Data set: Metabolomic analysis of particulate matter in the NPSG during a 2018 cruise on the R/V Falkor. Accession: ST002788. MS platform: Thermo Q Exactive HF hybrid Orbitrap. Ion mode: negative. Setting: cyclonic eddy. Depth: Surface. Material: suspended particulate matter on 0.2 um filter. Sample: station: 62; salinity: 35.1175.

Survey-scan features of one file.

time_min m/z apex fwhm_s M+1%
2.99 171.067 3.2e5 5 -
2.99 118.040 2.9e5 7 -
2.99 157.051 2.8e5 5 -
2.99 148.051 2.8e5 5 -
2.99 131.035 2.5e5 4 -
2.99 147.066 1.7e5 15 -
2.99 186.078 1.7e5 6 -
2.99 122.035 1.7e5 5 -
2.99 144.056 1.4e5 9 -
2.99 138.066 1.3e5 11 -
3.01 95.024 1.5e5 5 -
3.01 162.066 1.5e5 16 -
3.01 165.019 1.3e5 21 -
3.01 121.040 1.2e5 5 -
3.01 96.056 1.0e5 6 -
3.01 97.040 9.5e4 5 -
3.01 150.055 8.2e4 4 -
3.04 61.017 4.0e5 11 -
3.04 61.009 1.4e5 11 -
3.04 157.015 1.3e5 28 -
3.04 349.187 1.3e5 13 -
3.04 325.185 1.1e5 9 -
3.05 331.177 2.0e5 33 -
3.07 80.011 1.5e5 37 -
3.07 299.150 1.3e5 7 -
3.08 60.979 1.3e5 7 -
3.08 128.034 1.2e5 6 -
3.08 255.087 9.4e4 13 -
3.10 116.933 2.7e5 52 -
3.10 131.035 2.7e5 5 -
3.10 217.072 1.4e5 16 -
3.10 405.213 1.3e5 17 -
3.10 157.086 1.1e5 12 -
3.10 189.113 1.0e5 7 -
3.11 126.904 2.3e5 17 -
3.11 305.125 1.6e5 66 -
3.11 331.140 1.6e5 40 -
3.13 105.959 3.1e5 24 -
3.13 137.035 1.7e5 19 -
3.13 319.140 1.3e5 28 -
3.13 231.124 1.1e5 17 -
3.13 199.061 7.2e4 5 -
3.14 196.910 4.9e5 19 -
3.14 169.069 1.8e5 13 -
3.14 227.201 1.1e5 6 -
3.14 287.150 1.1e5 12 -
3.14 260.122 1.0e5 16 -
3.14 139.075 1.0e5 5 -
3.14 124.998 9.9e4 13 -
3.16 198.923 1.5e5 8 -
3.16 301.130 1.3e5 8 -
3.16 213.073 1.1e5 12 -
3.19 61.027 2.6e5 12 -
3.19 261.097 2.2e5 28 -
3.20 134.981 1.1e5 19 -
3.23 114.019 3.6e5 4 -
3.23 122.024 9.9e4 14 -
3.25 60.870 5.6e5 5 -
3.25 273.098 2.3e5 47 -
3.25 277.166 1.3e5 16 -
3.27 215.165 1.9e5 12 -
3.27 172.976 1.5e5 81 -
3.27 191.092 1.3e5 37 -
3.27 83.049 1.2e5 20 -
3.28 275.150 1.6e5 21 -
3.30 60.978 1.4e5 6 -
3.30 151.039 1.3e5 9 -
3.30 139.075 9.4e4 6 -
3.31 261.135 1.2e5 19 -
3.31 205.159 7.3e4 9 -
3.33 169.086 1.2e5 23 -
3.34 60.870 5.5e5 7 -
3.34 61.027 2.7e5 32 -
3.34 192.052 1.8e5 12 -
3.34 329.161 1.2e5 27 -
3.34 170.996 8.0e4 7 -
3.34 203.056 7.5e4 5 -
3.37 65.997 2.2e5 11 -
3.37 199.134 1.3e5 26 -
3.39 103.039 1.5e5 22 -
3.39 166.050 9.8e4 17 -
3.40 231.124 1.2e5 8 -
3.40 123.044 1.1e5 11 -
3.40 299.114 1.1e5 24 -
3.42 123.901 1.9e5 17 -
3.42 200.173 1.0e5 47 -
3.42 185.118 8.3e4 7 -
3.43 61.002 5.3e5 5 -
3.43 349.187 1.3e5 20 -
3.43 95.024 1.2e5 8 -
3.43 247.082 9.2e4 9 -
3.43 161.045 7.8e4 10 -
3.45 225.113 1.2e5 6 -
3.45 124.998 1.1e5 5 -
3.46 249.098 2.3e5 28 -
3.46 227.129 1.8e5 18 -
3.46 345.156 1.5e5 48 -
3.46 60.974 1.5e5 20 -
3.46 194.076 1.3e5 20 -
3.48 290.133 1.5e5 13 -
3.48 165.019 1.3e5 36 -
3.48 128.034 1.2e5 20 -
3.48 111.044 1.2e5 63 -
3.48 169.086 1.1e5 13 -
3.49 60.870 5.9e5 13 -
3.49 138.066 2.0e5 18 -
3.49 301.166 1.3e5 38 -
3.49 238.949 1.1e5 16 -
3.51 61.036 2.1e5 12 -
3.51 278.133 1.6e5 47 -
3.51 331.140 1.2e5 16 -
3.52 119.034 1.2e5 40 -
3.54 65.013 4.2e5 5 -
3.54 136.051 2.2e5 6 -
3.54 124.051 1.9e5 6 -
3.54 131.035 1.9e5 8 -
3.54 186.078 1.7e5 10 -
3.54 299.150 1.4e5 70 -
3.54 139.031 1.1e5 14 -
3.55 114.935 4.6e5 15 -
3.55 134.981 1.1e5 10 -
3.55 247.082 1.0e5 10 -
3.55 127.075 7.9e4 5 -
3.57 121.028 1.5e5 14 -
3.57 145.086 8.4e4 10 -
3.59 117.055 1.6e5 48 -
3.60 185.118 9.9e4 7 -
3.63 303.145 1.7e5 80 -
3.63 78.918 1.5e5 40 -
3.63 192.913 1.2e5 6 -
3.65 84.008 1.6e5 89 -
3.65 137.035 1.2e5 5 -
3.65 190.974 1.1e5 6 -
3.66 82.040 5.7e5 4 -
3.66 120.056 5.0e5 4 -
3.66 82.029 4.8e5 4 -
3.66 92.024 4.8e5 8 -
3.66 136.051 4.8e5 4 -
3.66 68.013 4.5e5 5 -
3.66 65.997 4.5e5 3 -
3.66 81.045 4.0e5 4 -
3.66 105.045 3.7e5 4 -
3.66 150.066 3.6e5 5 -
3.66 123.055 3.3e5 5 -
3.66 86.024 3.3e5 5 -
3.66 134.035 3.1e5 11 -
3.66 335.172 2.8e5 28 -
3.66 111.055 2.7e5 8 -
3.66 107.024 2.1e5 11 -
3.66 124.051 2.1e5 8 -
3.66 131.035 2.0e5 10 -
3.66 133.051 2.0e5 10 -
3.66 110.035 1.7e5 16 -
3.66 74.024 1.4e5 12 -
3.66 147.066 1.4e5 13 -
3.66 111.019 1.2e5 9 -
3.66 150.055 9.2e4 7 -
3.68 61.027 2.6e5 15 -
3.68 157.086 1.3e5 47 -
3.69 110.975 3.9e5 15 -
3.69 133.984 1.2e5 41 -
3.69 325.185 9.9e4 31 -
3.72 138.066 2.2e5 5 -
3.72 227.092 1.4e5 129 -
3.74 60.870 5.3e5 18 -
3.74 60.974 1.6e5 6 -
3.74 239.140 1.3e5 8 -
3.74 319.140 1.1e5 21 -
3.75 257.140 1.6e5 77 -
3.75 285.135 1.5e5 60 -
3.75 235.082 1.5e5 33 -
3.75 349.188 1.2e5 8 -
3.75 127.075 1.0e5 11 -
3.77 137.940 6.7e4 10 -
3.78 331.177 1.6e5 27 -
3.80 100.039 1.2e5 9 -
3.80 169.086 1.1e5 10 -
3.80 128.034 9.8e4 11 -
3.81 199.134 1.1e5 26 -
3.83 227.367 2.0e5 30 -
3.83 157.015 1.1e5 5 -
3.83 60.016 1.0e5 15 -
3.83 299.114 1.0e5 9 -
3.84 205.160 7.7e4 11 -
3.86 137.044 1.6e5 12 -
3.86 111.044 1.2e5 22 -
3.87 114.935 5.0e5 10 -
3.87 61.017 2.6e5 6 -
3.87 336.328 1.4e5 42 -
3.87 293.161 9.1e4 10 -
3.89 61.027 2.5e5 13 -
3.89 190.974 7.9e4 7 -
3.90 60.957 3.1e5 70 -
3.90 217.072 1.5e5 62 -
3.90 189.113 1.1e5 9 -
3.90 133.051 1.1e5 6 -
3.90 82.953 9.5e4 12 -
3.92 129.055 4.4e5 96 -
3.93 93.000 3.8e5 11 -
3.93 92.024 2.8e5 8 -
3.93 65.013 2.5e5 19 -
3.93 331.140 9.8e4 6 -
3.93 117.091 9.6e4 9 -
3.95 99.019 1.5e5 12 -
3.95 215.165 1.2e5 6 -
3.98 127.075 9.5e4 12 -
3.99 389.183 1.1e5 9 -
4.01 405.213 1.4e5 13 -
4.01 78.918 1.3e5 19 -
4.01 231.124 1.2e5 11 -
4.03 121.051 3.5e5 10 -
4.03 131.035 3.1e5 8 -
4.03 171.067 3.0e5 8 -
4.03 65.997 2.2e5 10 -
4.03 147.066 2.0e5 8 -
4.03 60.016 1.0e5 7 -
4.04 118.040 2.6e5 9 -
4.04 255.124 8.2e4 10 -
4.06 130.040 3.1e5 7 -
4.06 73.028 3.0e5 28 -
4.06 136.051 2.1e5 18 -
4.06 153.091 9.7e4 9 -
4.07 105.045 3.5e5 18 -
4.07 186.078 2.2e5 5 -
4.07 61.998 2.0e5 10 -
4.07 72.016 1.5e5 15 -
4.07 157.015 9.3e4 9 -
4.07 349.187 8.3e4 12 -
4.09 61.036 3.0e5 29 -
4.09 89.023 1.4e5 30 -
4.09 225.113 8.8e4 14 -
4.10 138.066 1.5e5 19 -
4.10 261.135 1.5e5 25 -
4.10 157.086 1.5e5 5 -
4.10 235.082 8.6e4 10 -
4.12 180.093 2.2e5 16 -
4.12 178.080 1.4e5 17 -
4.12 60.974 1.2e5 10 -
4.12 185.118 8.2e4 6 -
4.12 135.097 7.9e4 9 -
4.13 365.182 1.0e5 9 -
4.15 114.935 4.8e5 7 -
4.15 331.177 1.6e5 31 -
4.16 61.002 6.1e5 7 -
4.16 275.150 2.0e5 18 -
4.18 60.974 1.6e5 15 -
4.18 169.086 1.4e5 23 -
4.18 345.156 1.2e5 9 -
4.18 205.160 8.1e4 9 -
4.20 301.166 9.7e4 11 -
4.21 61.010 1.5e5 8 -
4.23 61.027 2.7e5 24 -
4.23 125.060 1.2e5 8 -
4.23 260.122 9.3e4 16 -
4.24 128.034 1.4e5 14 -
4.26 65.013 1.7e5 5 -
4.26 124.998 1.5e5 58 -
4.26 329.161 1.4e5 52 -
4.26 231.124 1.2e5 18 -
4.27 257.140 1.7e5 10 -
4.27 405.214 1.1e5 9 -
4.27 389.183 1.1e5 9 -
4.29 61.017 5.6e5 6 -
4.29 119.034 1.5e5 14 -
4.29 227.201 1.4e5 101 -
4.29 117.055 1.4e5 24 -
4.30 83.049 1.7e5 60 -
4.30 311.169 1.4e5 70 -
4.30 287.150 1.2e5 5 -
4.32 60.974 1.5e5 9 -
4.33 60.870 6.0e5 13 -
4.33 114.935 5.7e5 15 -
4.33 164.071 1.9e5 17 -
4.33 61.004 1.5e5 7 -
4.33 325.185 1.2e5 10 -
4.33 127.075 1.1e5 13 -
4.33 247.082 9.4e4 23 -
4.35 157.086 1.3e5 15 -
4.35 239.140 1.1e5 11 -
4.35 152.038 9.9e4 7 -
4.35 203.056 9.1e4 14 -
4.36 82.029 6.0e5 4 -
4.36 92.024 4.9e5 4 -
4.36 105.045 4.1e5 4 -
4.36 120.056 4.0e5 8 -
4.36 148.051 3.6e5 4 -
4.36 134.035 3.5e5 4 -
4.36 150.066 3.1e5 5 -
4.36 111.055 2.5e5 11 -
4.36 171.067 2.2e5 11 -
4.36 131.035 2.2e5 10 -
4.36 107.024 2.1e5 12 -
4.36 110.035 2.0e5 4 -
4.36 186.078 1.8e5 9 -
4.36 97.040 1.3e5 6 -
4.36 146.071 1.3e5 12 -
4.36 162.067 1.2e5 6 -
4.36 119.060 9.7e4 5 -
4.38 361.188 8.5e4 8 -
4.39 199.134 1.3e5 68 -
4.41 122.035 1.4e5 9 -
4.41 146.024 9.6e4 11 -
4.42 278.133 1.3e5 40 -
4.44 65.013 3.3e5 9 -
4.44 136.051 3.2e5 9 -
4.44 111.019 2.0e5 16 -
4.44 98.024 1.7e5 23 -
4.44 243.087 1.6e5 27 -
4.44 336.328 1.4e5 16 -
4.44 345.156 1.2e5 7 -
4.44 261.098 1.1e5 19 -
4.44 150.055 1.0e5 21 -
4.44 301.166 1.0e5 7 -
4.46 60.974 1.9e5 8 -
4.46 235.082 1.6e5 15 -
4.46 214.080 7.5e4 5 -
4.47 220.179 9.5e4 8 -
4.47 349.187 9.0e4 11 -
4.49 60.957 2.6e5 34 -
4.50 60.870 5.5e5 6 -
4.50 331.140 1.3e5 45 -
4.52 293.176 1.7e5 85 -
4.52 325.185 1.3e5 7 -
4.52 311.169 1.1e5 9 -
4.52 156.000 9.3e4 6 -
4.53 172.007 3.7e5 14 -
4.53 245.139 1.3e5 15 -
4.55 249.098 1.3e5 7 -
4.55 128.034 1.3e5 15 -
4.55 133.984 1.3e5 30 -
4.56 82.040 4.2e5 6 -
4.56 163.062 2.8e5 5 -
4.56 61.027 2.7e5 19 -
4.56 81.045 2.6e5 16 -
4.56 114.019 1.5e5 18 -
4.56 100.039 9.3e4 18 -
4.58 169.086 8.9e4 10 -
4.59 80.011 1.6e5 5 -
4.59 213.073 8.9e4 5 -
4.61 114.935 5.3e5 22 -
4.61 151.039 9.1e4 6 -
4.62 200.173 1.6e5 29 -
4.62 191.092 9.8e4 24 -
4.64 130.040 2.7e5 8 -
4.64 60.974 1.6e5 21 -
4.64 60.016 9.8e4 8 -
4.65 171.067 2.6e5 4 -
4.65 131.035 2.2e5 5 -
4.65 186.078 1.2e5 7 -
4.67 215.165 1.2e5 50 -
4.67 277.166 9.8e4 11 -
4.67 220.178 7.6e4 5 -
4.68 217.072 1.3e5 23 -
4.70 227.367 1.9e5 9 -
4.70 101.034 1.4e5 42 -
4.70 146.965 1.2e5 8 -
4.70 299.114 1.1e5 17 -
4.74 118.040 5.6e5 6 -
4.74 130.040 5.6e5 5 -
4.74 120.056 5.5e5 4 -
4.74 105.045 4.8e5 7 -
4.74 60.870 4.6e5 6 -
4.74 157.051 3.9e5 9 -
4.74 121.051 3.3e5 5 -
4.74 133.051 2.6e5 5 -
4.74 163.062 2.4e5 4 -
4.74 147.066 2.2e5 7 -
4.74 124.051 1.4e5 15 -
4.74 261.135 1.0e5 15 -
4.76 227.363 2.1e5 84 -
4.76 60.979 1.6e5 16 -
4.76 95.024 1.3e5 11 -
4.76 123.044 9.6e4 6 -
4.78 138.066 1.4e5 25 -
4.78 157.015 1.1e5 20 -
4.78 185.118 7.0e4 9 -
4.79 65.013 2.4e5 16 -
4.79 345.156 1.2e5 13 -
4.81 61.003 2.8e5 7 -
4.81 121.028 1.4e5 67 -
4.81 114.019 1.3e5 20 -
4.81 157.086 1.2e5 17 -
4.81 188.905 1.1e5 9 -
4.81 60.016 8.4e4 7 -
4.82 101.023 1.9e5 29 -
4.84 129.055 4.1e5 19 -
4.84 61.027 3.2e5 25 -
4.84 136.076 2.2e5 40 -
4.84 165.019 6.5e4 5 -
4.85 135.030 2.3e5 10 -
4.85 107.024 2.1e5 11 -
4.85 61.036 2.1e5 25 -
4.85 85.998 8.9e4 9 -
4.85 151.039 8.3e4 11 -
4.87 215.837 1.3e5 17 -
4.87 249.098 1.2e5 9 -
4.90 161.081 6.0e5 277 -
4.90 60.870 5.6e5 8 -
4.90 117.055 1.2e5 12 -
4.90 103.039 1.2e5 10 -
